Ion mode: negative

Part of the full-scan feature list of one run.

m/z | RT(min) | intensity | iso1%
1122.851 | 17.21 | 7.2e1 | -
1133.857 | 17.23 | 2.8e2 | 79
902.670 | 17.25 | 9.8e1 | -
979.767 | 17.26 | 2.5e2 | -
888.679 | 17.26 | 6.1e1 | -
1101.837 | 17.26 | 6.1e1 | -
1090.838 | 17.27 | 6.7e1 | -
901.672 | 17.28 | 1.4e2 | -
200.859 | 17.28 | 8.2e1 | -
1101.812 | 17.30 | 6.2e1 | -
669.517 | 17.33 | 1.1e3 | 50
1090.819 | 17.33 | 6.1e1 | -
200.861 | 17.33 | 5.9e1 | -
1134.858 | 17.36 | 2.2e2 | -
527.444 | 17.37 | 1.1e2 | 48
1033.764 | 17.37 | 7.1e1 | 89
1148.861 | 17.39 | 6.8e1 | -
952.779 | 17.40 | 6.3e1 | -
981.785 | 17.41 | 8.9e1 | -
1092.825 | 17.41 | 6.0e1 | -
684.496 | 17.42 | 7.1e1 | -
200.858 | 17.45 | 6.6e1 | -
697.508 | 17.46 | 2.7e2 | 59
1090.821 | 17.46 | 7.6e1 | -
117.925 | 17.47 | 5.9e1 | -
134.895 | 17.48 | 1.0e2 | -
1034.768 | 17.50 | 5.9e1 | 74
684.493 | 17.52 | 7.7e1 | 66
1107.851 | 17.57 | 1.1e2 | -
1122.865 | 17.57 | 6.7e1 | -
901.680 | 17.58 | 8.8e1 | -
205.869 | 17.60 | 1.3e2 | -
212.839 | 17.60 | 6.7e1 | -
114.937 | 17.61 | 2.7e2 | -
203.871 | 17.61 | 1.3e2 | -
214.836 | 17.61 | 9.7e1 | -
952.773 | 17.62 | 7.2e1 | -
465.337 | 17.63 | 1.8e2 | -
123.905 | 17.63 | 6.7e1 | -
669.488 | 17.65 | 6.7e2 | 55
685.512 | 17.67 | 2.6e2 | 43
967.797 | 17.67 | 2.0e2 | -
951.769 | 17.67 | 9.3e1 | -
981.778 | 17.67 | 9.1e1 | 52
901.670 | 17.68 | 9.7e1 | -
1148.854 | 17.68 | 7.3e1 | -
1107.859 | 17.69 | 1.3e2 | -
915.656 | 17.70 | 1.9e2 | -
1147.866 | 17.70 | 8.3e1 | -
1033.772 | 17.70 | 5.9e1 | 85
529.423 | 17.71 | 3.2e2 | 40
1091.818 | 17.71 | 6.9e1 | -
1065.727 | 17.71 | 6.7e1 | -
466.339 | 17.71 | 6.6e1 | -
1121.866 | 17.72 | 2.0e2 | 38
805.614 | 17.72 | 9.8e1 | -
885.671 | 17.72 | 1.8e2 | 63
916.659 | 17.73 | 1.3e2 | 66
1106.854 | 17.74 | 2.8e2 | -
697.476 | 17.75 | 1.6e3 | 51
573.432 | 17.75 | 7.9e1 | -
888.666 | 17.76 | 8.3e1 | -
1105.851 | 17.77 | 3.4e2 | -
1134.858 | 17.77 | 2.1e2 | -
797.399 | 17.77 | 1.4e2 | 57
720.465 | 17.77 | 8.1e1 | 38
888.653 | 17.77 | 7.0e1 | -
614.436 | 17.77 | 6.0e1 | -
613.424 | 17.78 | 1.7e2 | 45
1101.828 | 17.78 | 7.4e1 | -
198.924 | 17.82 | 7.1e2 | -
190.928 | 17.82 | 5.8e2 | -
110.943 | 17.82 | 2.9e2 | -
691.629 | 17.82 | 2.2e2 | -
574.711 | 17.82 | 1.9e2 | -
461.786 | 17.82 | 1.9e2 | -
804.568 | 17.82 | 1.7e2 | -
699.630 | 17.82 | 1.7e2 | -
531.709 | 17.82 | 1.3e2 | -
607.690 | 17.82 | 1.2e2 | -
417.799 | 17.82 | 1.1e2 | -
534.722 | 17.82 | 9.0e1 | -
567.708 | 17.82 | 8.0e1 | -
146.937 | 17.83 | 3.3e2 | -
533.711 | 17.83 | 1.7e2 | -
387.793 | 17.83 | 1.7e2 | -
114.945 | 17.83 | 1.6e2 | -
422.796 | 17.83 | 9.2e1 | -
803.551 | 17.83 | 7.1e1 | -
611.702 | 17.83 | 2.8e2 | -
180.900 | 17.83 | 1.6e2 | -
800.566 | 17.83 | 1.6e2 | -
537.713 | 17.83 | 1.6e2 | -
609.676 | 17.83 | 1.5e2 | -
521.713 | 17.83 | 1.3e2 | -
391.787 | 17.83 | 1.1e2 | -
347.797 | 17.83 | 1.0e2 | -
134.874 | 17.83 | 9.5e1 | -
362.790 | 17.83 | 7.4e1 | -
493.723 | 17.83 | 6.6e1 | -
262.860 | 17.84 | 2.6e2 | -
420.787 | 17.84 | 2.2e2 | -
307.855 | 17.84 | 1.7e2 | -
217.863 | 17.84 | 1.5e2 | -
218.870 | 17.84 | 1.4e2 | -
174.877 | 17.84 | 1.1e2 | -
508.716 | 17.84 | 1.0e2 | -
376.799 | 17.84 | 7.3e1 | -
117.936 | 17.84 | 5.9e1 | -
102.949 | 17.85 | 2.9e2 | -
173.873 | 17.85 | 1.5e2 | -
642.631 | 17.85 | 7.4e1 | -
136.910 | 17.86 | 9.9e1 | -
127.873 | 17.88 | 1.5e2 | -
128.879 | 17.88 | 1.0e2 | -
163.846 | 17.88 | 6.8e1 | -
162.838 | 17.89 | 6.4e2 | -
125.874 | 17.89 | 1.9e2 | -
126.883 | 17.89 | 1.3e2 | -
279.769 | 17.89 | 8.3e1 | -
287.802 | 17.89 | 6.2e1 | -
197.808 | 17.89 | 4.5e2 | -
160.843 | 17.89 | 4.1e2 | -
178.838 | 17.89 | 1.6e2 | -
141.869 | 17.89 | 1.5e2 | -
176.840 | 17.89 | 1.4e2 | -
253.838 | 17.89 | 7.0e1 | -
157.864 | 17.89 | 5.9e1 | -
122.897 | 17.90 | 7.0e1 | -
116.929 | 17.91 | 9.4e1 | -
297.828 | 17.91 | 7.4e1 | -
172.869 | 17.92 | 5.9e1 | -
671.629 | 17.93 | 7.2e1 | -
420.787 | 17.94 | 1.0e2 | 45
469.782 | 17.95 | 8.9e1 | -
146.939 | 17.96 | 1.9e2 | -
262.860 | 17.96 | 1.5e2 | -
570.707 | 17.96 | 1.4e2 | -
173.872 | 17.96 | 1.3e2 | -
174.879 | 17.96 | 9.3e1 | -
541.713 | 17.96 | 9.2e1 | -
424.779 | 17.96 | 7.6e1 | -
336.854 | 17.96 | 7.4e1 | -
217.861 | 17.97 | 1.3e2 | -
615.702 | 17.97 | 8.3e1 | -
190.929 | 17.98 | 2.5e2 | -
453.784 | 17.98 | 1.1e2 | -
568.714 | 17.98 | 6.2e1 | -
102.949 | 17.99 | 2.2e2 | -
307.855 | 17.99 | 1.7e2 | -
525.709 | 17.99 | 7.9e1 | -
364.795 | 17.99 | 6.1e1 | -
716.632 | 18.00 | 8.0e1 | -
453.778 | 18.00 | 1.1e2 | -
145.932 | 18.00 | 6.7e1 | -
334.789 | 18.03 | 8.2e1 | -
217.861 | 18.07 | 1.0e2 | -
217.863 | 18.14 | 8.0e1 | -
263.864 | 18.23 | 6.5e1 | -
173.874 | 18.30 | 6.0e1 | -
